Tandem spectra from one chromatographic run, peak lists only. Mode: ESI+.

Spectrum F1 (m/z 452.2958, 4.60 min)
{"mz": [109.104,121.102,131.087,135.117,155.014,287.204,288.205,311.260,312.260,414.311],
 "i": [160,122,132,113,117,121,153,999,153,197]}

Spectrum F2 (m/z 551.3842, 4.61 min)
{"mz": [124.074,136.112,137.116,180.102,181.104,259.182,260.183,299.170,301.194,426.276],
 "i": [57,438,53,999,149,330,99,41,65,121]}

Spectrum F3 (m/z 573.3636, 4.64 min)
{"mz": [146.056,148.068,202.084,203.086,281.164,315.169,316.171,327.166,533.291,551.283],
 "i": [206,109,999,105,134,879,164,195,98,136]}

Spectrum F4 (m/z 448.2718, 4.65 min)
{"mz": [119.085,131.084,132.011,145.101,159.115,192.033,287.204,388.233,402.243,413.307],
 "i": [210,201,999,223,324,213,214,290,353,424]}

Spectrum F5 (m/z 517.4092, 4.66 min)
{"mz": [159.116,184.074,264.268,449.271,487.379,488.382,499.388,500.335,515.336,515.372],
 "i": [104,492,84,75,999,350,90,101,201,544]}

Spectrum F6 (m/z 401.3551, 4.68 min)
{"mz": [115.086,115.961,116.068,133.973,141.066,187.153,247.934,366.303,381.323,384.308],
 "i": [999,122,298,186,178,103,106,114,92,103]}

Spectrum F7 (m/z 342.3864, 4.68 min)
{"mz": [93.068,122.109,123.077,133.065,184.204,186.223,187.224,200.211,202.217,203.219],
 "i": [112,79,92,135,369,794,277,86,999,137]}

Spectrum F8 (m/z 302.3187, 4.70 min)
{"mz": [106.086,118.071,123.083,225.122,258.275,284.296,285.300],
 "i": [916,367,322,326,400,999,384]}

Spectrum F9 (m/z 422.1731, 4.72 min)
{"mz": [201.084,242.108,256.126,270.141,271.144,282.140,284.157,285.158,342.163,344.179],
 "i": [43,71,87,999,175,41,280,48,99,125]}

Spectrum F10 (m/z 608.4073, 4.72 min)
{"mz": [171.122,181.105,199.121,217.132,273.148,286.151,287.155,301.157,335.129,336.128],
 "i": [203,77,219,94,562,999,270,89,449,137]}

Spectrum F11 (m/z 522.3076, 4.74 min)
{"mz": [109.099,133.099,147.116,192.039,263.239,264.268,265.269,337.274,338.275,519.369],
 "i": [100,92,76,61,82,275,90,999,142,70]}

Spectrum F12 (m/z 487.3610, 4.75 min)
{"mz": [149.091,159.112,163.150,187.115,199.149,206.159,223.150,363.123,468.317,485.321],
 "i": [775,907,689,643,999,620,614,729,603,895]}

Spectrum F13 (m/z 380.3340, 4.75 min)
{"mz": [95.083,136.073,167.092,180.101,194.120,208.128,213.161,318.281,339.222,378.250],
 "i": [201,203,999,331,173,160,160,421,214,162]}

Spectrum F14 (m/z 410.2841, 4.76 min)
{"mz": [98.983,109.098,155.014,238.252,239.255,240.259,256.268,257.263,304.273,336.227],
 "i": [44,48,54,999,139,48,211,80,47,66]}

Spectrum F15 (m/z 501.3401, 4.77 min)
{"mz": [121.101,151.074,175.152,187.039,337.269,338.271,351.248,499.293,499.339,501.345],
 "i": [92,65,68,85,226,67,67,94,129,999]}

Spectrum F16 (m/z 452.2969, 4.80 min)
{"mz": [135.115,137.061,149.132,177.091,280.260,311.257,312.261,357.280,358.284,431.249],
 "i": [149,185,152,229,210,999,253,654,198,182]}

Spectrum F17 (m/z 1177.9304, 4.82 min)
{"mz": [339.269,357.280,358.283,375.291,376.294,785.592,786.596],
 "i": [58,999,252,158,41,103,52]}

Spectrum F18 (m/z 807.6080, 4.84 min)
{"mz": [413.267,414.271,415.283,416.286,433.293],
 "i": [293,86,999,246,118]}

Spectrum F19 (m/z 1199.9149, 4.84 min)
{"mz": [413.267,414.271,415.283,416.287,433.293,807.572,808.580],
 "i": [163,55,999,237,118,66,48]}

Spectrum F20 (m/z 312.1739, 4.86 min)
{"mz": [103.053,131.049,141.070,142.073,169.065,170.068,197.059,198.063,199.075,227.071],
 "i": [75,158,819,98,999,124,303,49,246,397]}

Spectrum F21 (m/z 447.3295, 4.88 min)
{"mz": [133.101,145.100,173.133,187.148,297.221,315.235,316.236,411.290,429.301,430.303],
 "i": [438,385,434,495,566,999,282,679,901,276]}

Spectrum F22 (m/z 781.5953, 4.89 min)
{"mz": [334.147,335.151,337.251,339.265,355.265,356.263,357.278,373.274,455.312,473.322],
 "i": [138,109,301,91,999,240,221,255,112,89]}

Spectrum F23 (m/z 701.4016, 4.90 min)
{"mz": [97.029,300.263,359.173,365.103,415.185,421.128,539.322,540.338,541.334,644.005],
 "i": [140,149,211,136,131,193,999,328,156,138]}

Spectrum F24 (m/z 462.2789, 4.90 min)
{"mz": [109.098,165.092,195.005,240.267,299.259,339.254,401.204,419.218,420.222,445.342],
 "i": [92,223,206,93,780,108,109,999,178,102]}

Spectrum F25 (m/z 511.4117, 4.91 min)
{"mz": [137.107,162.112,243.173,321.258,339.271,340.276,457.360,475.368,476.374,493.386],
 "i": [999,121,118,115,217,104,98,421,158,169]}

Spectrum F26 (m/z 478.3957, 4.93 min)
{"mz": [104.107,105.108,132.103,149.098,165.092,166.092,175.115,177.101,189.131,205.120],
 "i": [999,50,306,53,167,83,64,54,82,65]}

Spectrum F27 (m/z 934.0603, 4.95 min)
{"mz": [171.112,187.109,274.086,343.148,371.140,456.230,484.224,485.225,597.308,598.313],
 "i": [279,999,178,215,858,253,905,271,597,179]}

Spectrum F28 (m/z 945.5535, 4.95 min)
{"mz": [171.112,201.122,274.086,324.230,343.138,371.139,456.228,484.223,485.220,597.303],
 "i": [178,719,297,176,218,999,227,635,224,322]}

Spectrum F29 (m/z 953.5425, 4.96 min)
{"mz": [141.059,155.071,274.085,334.142,335.141,343.144,371.141,456.222,484.225,644.006],
 "i": [61,78,103,999,67,72,259,61,108,60]}

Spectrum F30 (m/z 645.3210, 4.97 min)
{"mz": [162.114,222.120,331.189,334.143,335.143,335.222,337.077,337.170,337.235,338.172],
 "i": [116,65,128,999,325,119,59,46,110,61]}

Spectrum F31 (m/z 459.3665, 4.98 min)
{"mz": [107.085,121.103,177.164,187.150,189.162,299.261,308.945,401.206,419.219,435.180],
 "i": [351,344,999,257,512,898,276,373,945,333]}

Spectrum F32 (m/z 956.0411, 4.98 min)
{"mz": [155.069,299.259,300.261,334.144,335.149,371.139,440.281,462.271,953.487,953.997],
 "i": [75,242,99,999,162,222,165,98,177,85]}

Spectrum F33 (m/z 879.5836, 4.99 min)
{"mz": [216.065,268.263,299.259,300.262,379.224,422.267,423.269,440.277,441.282],
 "i": [63,65,999,172,76,220,56,573,118]}

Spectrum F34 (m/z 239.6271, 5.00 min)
{"mz": [118.917,136.930,154.943,172.951,190.963,194.949,208.972,210.975,228.979,231.180],
 "i": [82,216,187,369,999,66,83,71,63,53]}

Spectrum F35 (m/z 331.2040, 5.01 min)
{"mz": [173.060,191.108,197.097,205.124,215.107,225.128,229.124,243.138,267.175,285.185],
 "i": [221,257,247,151,999,315,207,254,283,524]}

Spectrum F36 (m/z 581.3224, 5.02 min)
{"mz": [95.084,121.099,135.115,161.133,163.149,245.227,246.231,263.237,264.239,337.274],
 "i": [130,94,115,131,98,505,149,999,148,315]}

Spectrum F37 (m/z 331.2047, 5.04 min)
{"mz": [173.060,191.107,197.097,215.108,216.112,225.128,229.124,243.138,267.175,285.185],
 "i": [222,268,256,999,141,228,153,180,281,413]}

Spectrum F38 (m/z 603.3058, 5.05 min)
{"mz": [176.981,249.005,377.204,377.267,378.272,413.262,419.276,480.126,481.130,505.321],
 "i": [93,115,100,999,213,120,113,128,83,80]}

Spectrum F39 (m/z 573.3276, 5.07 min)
{"mz": [98.983,155.011,239.238,313.275,314.276,315.278],
 "i": [47,170,53,999,242,45]}

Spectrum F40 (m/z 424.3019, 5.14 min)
{"mz": [98.983,126.054,155.012,252.268,253.272,266.285,270.280,322.313,350.246,406.275],
 "i": [48,67,55,999,155,75,212,241,49,59]}

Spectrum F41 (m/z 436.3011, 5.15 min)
{"mz": [95.086,107.082,109.103,121.101,159.119,264.268,265.272,282.278,362.244,363.252],
 "i": [103,75,95,110,91,999,185,534,131,71]}

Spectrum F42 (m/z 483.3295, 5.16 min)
{"mz": [119.084,149.132,151.075,152.082,165.092,166.104,311.258,333.239,334.243,481.288],
 "i": [172,152,330,224,538,541,999,950,279,219]}

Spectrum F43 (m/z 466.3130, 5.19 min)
{"mz": [98.984,135.116,151.075,155.011,191.107,205.124,294.281,311.255,325.273,326.279],
 "i": [70,56,374,219,112,67,100,115,999,205]}

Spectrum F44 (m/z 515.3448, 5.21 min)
{"mz": [121.101,131.085,135.117,147.116,149.131,159.116,173.132,243.212,261.223,335.258],
 "i": [267,149,254,158,179,157,192,195,999,155]}

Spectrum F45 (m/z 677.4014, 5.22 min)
{"mz": [104.043,109.101,120.076,135.114,169.105,184.078,205.080,515.241,515.319,516.328],
 "i": [113,115,133,127,135,97,102,148,999,216]}

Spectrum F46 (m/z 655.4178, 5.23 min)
{"mz": [123.117,145.050,221.226,239.238,240.241,257.250,313.274,314.279,331.285],
 "i": [63,41,43,699,110,44,999,189,58]}

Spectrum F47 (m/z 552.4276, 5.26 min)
{"mz": [151.077,165.092,167.071,348.324,442.371,516.340,516.389,517.400,518.391,534.398],
 "i": [126,528,265,153,419,127,999,318,123,183]}

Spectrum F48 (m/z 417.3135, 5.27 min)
{"mz": [106.048,116.033,121.103,135.115,145.061,146.064,219.209,237.221,238.225,266.248],
 "i": [351,436,102,113,999,84,107,519,170,371]}

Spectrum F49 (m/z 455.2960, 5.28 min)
{"mz": [98.984,155.011,175.147,187.147,189.164,191.179,201.165,203.181,205.160,219.172],
 "i": [557,999,258,332,279,486,228,257,228,302]}

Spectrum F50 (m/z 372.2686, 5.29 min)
{"mz": [103.055,107.084,123.044,131.049,145.061,149.060,149.096,163.074,240.269,247.930],
 "i": [213,137,999,190,119,282,132,138,198,129]}

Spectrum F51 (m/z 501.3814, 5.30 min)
{"mz": [104.106,109.103,132.102,155.056,280.269,313.272,314.278,327.277,337.275,499.331],
 "i": [523,143,214,127,147,999,328,138,402,303]}

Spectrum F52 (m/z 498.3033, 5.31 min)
{"mz": [155.010,165.092,173.022,184.075,239.239,313.274,314.279,325.272,326.272,337.275],
 "i": [254,85,143,74,72,999,279,123,195,78]}

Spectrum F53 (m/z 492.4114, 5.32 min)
{"mz": [95.086,104.107,107.079,132.100,156.962,165.089,175.114,375.158,437.187,480.227],
 "i": [52,999,61,317,50,276,54,55,67,46]}

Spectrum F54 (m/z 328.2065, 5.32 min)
{"mz": [103.054,131.049,132.053,152.107,161.059],
 "i": [435,999,105,82,124]}

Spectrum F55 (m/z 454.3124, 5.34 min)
{"mz": [98.985,109.100,155.011,175.112,239.237,257.252,282.278,313.275,314.278],
 "i": [148,46,213,45,62,96,83,999,195]}

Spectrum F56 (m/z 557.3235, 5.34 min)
{"mz": [95.084,109.100,123.116,191.000,221.225,239.238,240.241,257.247,313.274,314.277],
 "i": [109,117,81,55,56,615,125,151,999,226]}

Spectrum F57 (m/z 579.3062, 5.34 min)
{"mz": [230.994,249.005,341.053,353.268,354.272],
 "i": [94,140,83,999,224]}

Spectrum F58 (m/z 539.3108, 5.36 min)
{"mz": [95.086,109.027,111.044,127.036,132.996,182.080,191.001,239.240,313.273,537.304],
 "i": [168,351,287,170,173,183,309,260,223,999]}

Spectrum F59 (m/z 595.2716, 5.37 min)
{"mz": [201.004,264.972,282.979,300.990,313.207,331.217,357.028,369.230,375.026,387.245],
 "i": [209,450,789,999,116,410,100,166,267,104]}

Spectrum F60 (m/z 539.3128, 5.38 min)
{"mz": [109.028,127.040,132.997,149.095,190.999,239.235,313.279,537.306],
 "i": [76,47,79,41,87,78,70,999]}

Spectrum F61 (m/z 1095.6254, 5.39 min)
{"mz": [191.002,209.015,239.236,313.271,537.304,538.306,539.290,540.292,541.292],
 "i": [68,42,332,103,346,115,999,241,89]}

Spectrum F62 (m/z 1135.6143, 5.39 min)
{"mz": [155.069,249.007,353.266,354.269,579.281,580.284,581.282],
 "i": [79,74,811,223,999,314,84]}

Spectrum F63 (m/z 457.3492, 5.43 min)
{"mz": [98.983,121.100,149.093,155.010,159.116,175.150,187.147,189.163,313.274,314.276],
 "i": [389,113,118,999,109,112,239,161,535,233]}

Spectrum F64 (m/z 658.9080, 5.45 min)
{"mz": [145.047,145.103,161.131,162.133,255.215,416.351,479.136,577.841,601.251,601.286],
 "i": [300,206,999,210,254,424,289,340,391,329]}

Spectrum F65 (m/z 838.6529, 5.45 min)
{"mz": [114.091,135.113,161.131,255.210,256.213,261.221,273.217,695.504,820.606,821.615],
 "i": [378,96,316,999,238,232,102,147,398,180]}

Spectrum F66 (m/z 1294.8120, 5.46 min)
{"mz": [155.070,213.113,255.210,381.174,398.346,405.263,416.350,417.360,423.273,838.615],
 "i": [999,360,541,213,481,192,981,606,547,319]}

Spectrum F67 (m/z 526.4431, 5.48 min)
{"mz": [84.078,97.063,114.090,130.086,321.325,322.310,323.314,367.333,385.342,386.342],
 "i": [116,84,301,628,115,743,280,237,999,133]}

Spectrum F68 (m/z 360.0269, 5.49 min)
{"mz": [86.097,110.977,123.044,159.111,252.238,312.935,337.208,358.374],
 "i": [140,84,999,109,100,127,126,93]}

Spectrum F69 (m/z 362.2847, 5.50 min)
{"mz": [84.082,86.096,87.045,87.094,123.044,159.115,170.160,179.074,252.228,319.196],
 "i": [185,815,165,171,999,163,163,187,191,167]}

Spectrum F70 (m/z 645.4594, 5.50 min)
{"mz": [203.053,204.057,465.372,466.375],
 "i": [999,49,380,116]}

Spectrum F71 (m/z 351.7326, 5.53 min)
{"mz": [98.977,126.076,135.114,147.108,158.995,175.146,177.007,243.939,265.267,309.289],
 "i": [216,218,214,255,767,227,999,282,459,363]}

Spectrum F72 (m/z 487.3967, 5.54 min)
{"mz": [137.098,137.138,155.007,165.089,266.294,313.276,314.271,346.173,485.285,485.324],
 "i": [131,119,169,97,105,999,170,108,213,178]}

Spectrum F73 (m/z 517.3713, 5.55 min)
{"mz": [95.085,162.110,177.088,184.078,309.101,323.255,351.251,507.307,514.327,515.339],
 "i": [96,212,59,71,57,84,87,109,100,999]}

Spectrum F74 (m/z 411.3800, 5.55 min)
{"mz": [105.066,149.097,150.101,174.104,175.112,187.125,189.128,190.130,203.143,215.146],
 "i": [57,999,109,96,217,54,709,116,136,43]}

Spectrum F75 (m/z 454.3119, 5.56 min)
{"mz": [282.279,313.274,314.277],
 "i": [178,999,200]}

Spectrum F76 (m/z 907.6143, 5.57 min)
{"mz": [216.064,282.279,313.274,314.278,393.240,436.282,437.286,454.293,455.295],
 "i": [58,62,999,186,95,245,62,737,187]}

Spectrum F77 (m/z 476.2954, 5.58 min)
{"mz": [120.965,165.090,195.003,228.980,308.945,313.274,314.279,415.223,433.233,434.235],
 "i": [85,319,192,74,80,559,121,160,999,221]}

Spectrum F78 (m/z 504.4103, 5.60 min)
{"mz": [104.106,105.111,132.102,232.112,337.267,501.307,501.357,502.356],
 "i": [999,77,272,63,68,55,546,259]}

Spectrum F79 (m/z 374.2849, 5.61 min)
{"mz": [107.050,123.043,124.047,145.062,149.060,163.076,301.181],
 "i": [69,999,66,45,107,132,80]}

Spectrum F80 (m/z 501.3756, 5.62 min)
{"mz": [104.106,132.101,165.090,203.064,335.189,337.273,338.278,483.360,499.336,499.374],
 "i": [799,354,219,428,174,999,295,166,628,962]}

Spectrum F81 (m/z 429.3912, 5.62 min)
{"mz": [133.103,149.096,149.131,150.101,163.112,174.106,175.110,189.128,190.131,203.141],
 "i": [58,999,53,59,69,85,180,437,77,122]}

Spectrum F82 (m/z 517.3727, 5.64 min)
{"mz": [104.105,145.050,156.139,176.994,195.002,313.273,459.245,460.247,499.339,515.366],
 "i": [556,385,200,312,223,520,999,300,205,700]}

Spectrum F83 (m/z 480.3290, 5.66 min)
{"mz": [95.085,109.100,149.132,165.091,166.096,179.108,205.122,308.292,339.289,340.293],
 "i": [54,74,51,999,127,60,75,52,608,136]}

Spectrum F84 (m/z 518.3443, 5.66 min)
{"mz": [86.093,104.107,146.983,156.140,184.071,313.274,314.280,459.250,460.250,518.351],
 "i": [78,278,230,141,89,378,72,999,241,249]}

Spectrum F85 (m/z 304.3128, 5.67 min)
{"mz": [91.054,92.057,121.059,136.930,190.966,212.199,212.239,213.242,214.241,302.306],
 "i": [887,91,66,58,124,57,999,180,86,106]}

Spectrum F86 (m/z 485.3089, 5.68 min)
{"mz": [98.983,155.010,173.021,239.237,313.274,314.278],
 "i": [79,106,79,45,999,198]}

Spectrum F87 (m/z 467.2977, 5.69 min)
{"mz": [149.096,150.099,155.012,175.112,176.114,189.127,190.131,203.144,313.272,411.364],
 "i": [866,150,98,173,54,999,216,132,91,43]}

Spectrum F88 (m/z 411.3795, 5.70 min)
{"mz": [149.096,150.098,174.104,175.112,189.127,190.133,203.142,204.145,266.283,269.192],
 "i": [813,59,101,394,999,122,225,48,46,58]}

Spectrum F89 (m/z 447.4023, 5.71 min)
{"mz": [149.096,150.099,174.103,175.113,189.127,190.128,203.144],
 "i": [999,153,57,173,773,104,87]}

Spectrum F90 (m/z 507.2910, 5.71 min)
{"mz": [176.993,184.074,195.002,269.039,313.275,314.277,415.221,416.225,433.243,489.267],
 "i": [440,70,999,157,659,123,177,69,71,72]}

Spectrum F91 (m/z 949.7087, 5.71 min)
{"mz": [149.096,155.011,155.069,189.132,313.274,314.275,449.257,473.360,487.377,488.376],
 "i": [80,81,102,90,999,165,92,67,333,130]}

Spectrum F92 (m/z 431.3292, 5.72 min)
{"mz": [106.050,121.099,145.061,149.096,174.104,189.127,203.145,255.212,273.222,280.264],
 "i": [162,110,262,999,105,501,119,135,117,180]}

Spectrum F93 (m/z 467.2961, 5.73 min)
{"mz": [95.086,149.096,150.100,155.009,174.103,175.107,189.127,203.144,313.271,314.274],
 "i": [101,999,187,136,81,78,874,165,227,88]}

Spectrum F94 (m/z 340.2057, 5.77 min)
{"mz": [103.054,112.076,131.049,136.069,138.091,161.059,164.105,169.102,178.123,179.132],
 "i": [218,999,976,66,263,279,401,74,67,350]}

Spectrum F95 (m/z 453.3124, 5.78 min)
{"mz": [128.031,133.102,175.111,227.063,231.030,313.276,366.265,367.269,435.289,436.286],
 "i": [126,117,95,72,136,140,999,154,299,127]}

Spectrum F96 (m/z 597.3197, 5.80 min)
{"mz": [112.076,135.044,169.063,199.076,201.055,227.072,228.075,286.145,287.151,312.159],
 "i": [190,221,244,163,876,540,199,999,230,187]}

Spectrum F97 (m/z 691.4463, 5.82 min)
{"mz": [123.040,257.153,258.157,275.164,357.204,358.205],
 "i": [47,999,124,96,606,130]}

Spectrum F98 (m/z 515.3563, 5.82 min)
{"mz": [145.103,147.119,193.121,285.101,479.314,497.322,498.280,498.328,499.331,513.352],
 "i": [58,72,122,86,130,999,55,396,78,129]}

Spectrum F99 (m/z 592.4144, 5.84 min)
{"mz": [95.086,157.097,158.082,182.092,199.117,200.107,217.130,218.133,261.098,320.140],
 "i": [54,54,94,145,160,71,999,81,62,82]}

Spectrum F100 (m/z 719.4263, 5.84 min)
{"mz": [155.069,193.123,307.232,469.205,469.280,470.206,491.265,492.269,493.272,717.386],
 "i": [60,63,162,454,66,219,999,299,59,75]}

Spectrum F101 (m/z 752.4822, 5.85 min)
{"mz": [162.023,165.091,179.049,180.051,233.060,245.060,308.092,309.097,310.087,427.356],
 "i": [138,287,552,61,169,41,999,128,46,65]}

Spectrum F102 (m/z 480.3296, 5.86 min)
{"mz": [109.100,135.118,155.012,165.091,166.093,265.253,308.294,309.299,339.290,340.293],
 "i": [43,54,64,679,58,45,217,48,999,266]}

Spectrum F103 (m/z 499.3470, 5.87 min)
{"mz": [165.089,195.007,263.237,337.273,338.281,339.285,459.244,469.364,475.214,497.361],
 "i": [243,322,285,998,228,355,999,618,374,247]}

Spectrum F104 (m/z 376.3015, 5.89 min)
{"mz": [107.050,123.044,124.045,133.064,145.066,149.060,151.076,159.084,163.075,303.197],
 "i": [58,999,123,93,76,275,63,58,139,121]}

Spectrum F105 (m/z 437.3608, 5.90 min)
{"mz": [121.100,147.119,173.131,177.162,201.162,266.285,267.284,284.291,311.264,337.276],
 "i": [150,101,81,79,131,999,140,96,108,91]}

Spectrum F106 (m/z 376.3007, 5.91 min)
{"mz": [107.049,123.043,124.046,149.060,163.075,303.196],
 "i": [74,999,54,143,148,78]}

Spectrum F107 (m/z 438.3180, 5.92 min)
{"mz": [155.011,266.284,267.289,284.296,364.255,420.289],
 "i": [64,999,204,189,49,49]}

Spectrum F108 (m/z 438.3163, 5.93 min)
{"mz": [155.011,266.284,267.288,284.295,285.298],
 "i": [51,999,191,220,40]}

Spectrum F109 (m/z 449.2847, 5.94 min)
{"mz": [95.085,109.101,113.001,149.096,169.028,175.113,189.128,190.131,337.274,338.279],
 "i": [151,111,384,345,218,122,438,118,999,227]}

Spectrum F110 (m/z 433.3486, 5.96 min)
{"mz": [147.116,149.132,161.134,169.027,189.164,255.212,256.216,273.223,283.239,289.214],
 "i": [295,277,653,266,276,826,225,999,344,532]}

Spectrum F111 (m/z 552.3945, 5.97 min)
{"mz": [137.061,151.076,152.078,177.090,191.108,203.107,205.121,294.220,413.344,451.214],
 "i": [107,999,122,285,595,155,138,130,161,260]}

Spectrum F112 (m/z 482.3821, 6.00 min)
{"mz": [86.094,104.106,124.998,149.096,165.092,166.092,184.072,185.077,189.164,480.344],
 "i": [68,716,173,95,297,74,999,124,48,80]}

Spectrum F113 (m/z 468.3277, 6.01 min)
{"mz": [98.984,149.096,155.010,175.148,177.168,189.128,189.164,201.166,327.291,328.294],
 "i": [308,318,808,185,193,307,256,219,999,400]}

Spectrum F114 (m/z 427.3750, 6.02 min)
{"mz": [119.085,145.101,147.117,149.095,161.133,175.148,187.150,189.127,189.164,201.165],
 "i": [350,284,367,999,469,435,291,512,541,394]}

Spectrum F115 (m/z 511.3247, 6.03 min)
{"mz": [98.983,135.116,155.009,173.022,265.253,339.291,340.293],
 "i": [61,71,140,76,42,999,260]}

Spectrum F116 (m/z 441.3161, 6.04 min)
{"mz": [119.085,131.083,149.093,159.115,165.093,175.151,199.143,215.180,217.162,267.292],
 "i": [706,724,786,965,999,746,769,630,920,647]}

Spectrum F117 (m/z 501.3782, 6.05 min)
{"mz": [119.086,121.105,160.037,163.117,165.091,186.932,335.250,443.254,445.276,499.372],
 "i": [107,91,93,104,95,111,94,274,115,999]}

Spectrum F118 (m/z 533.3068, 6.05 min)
{"mz": [121.100,176.993,195.002,196.008,265.256,269.040,339.288,340.290,441.247,459.251],
 "i": [73,385,999,117,77,202,513,178,185,109]}

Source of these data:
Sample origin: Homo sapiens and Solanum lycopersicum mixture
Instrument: maXis
Study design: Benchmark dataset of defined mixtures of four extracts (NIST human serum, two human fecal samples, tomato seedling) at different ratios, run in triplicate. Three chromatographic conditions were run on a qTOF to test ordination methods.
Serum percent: 0
Extract: 70/30 methanol/water, SPE Oasis HLB
Material: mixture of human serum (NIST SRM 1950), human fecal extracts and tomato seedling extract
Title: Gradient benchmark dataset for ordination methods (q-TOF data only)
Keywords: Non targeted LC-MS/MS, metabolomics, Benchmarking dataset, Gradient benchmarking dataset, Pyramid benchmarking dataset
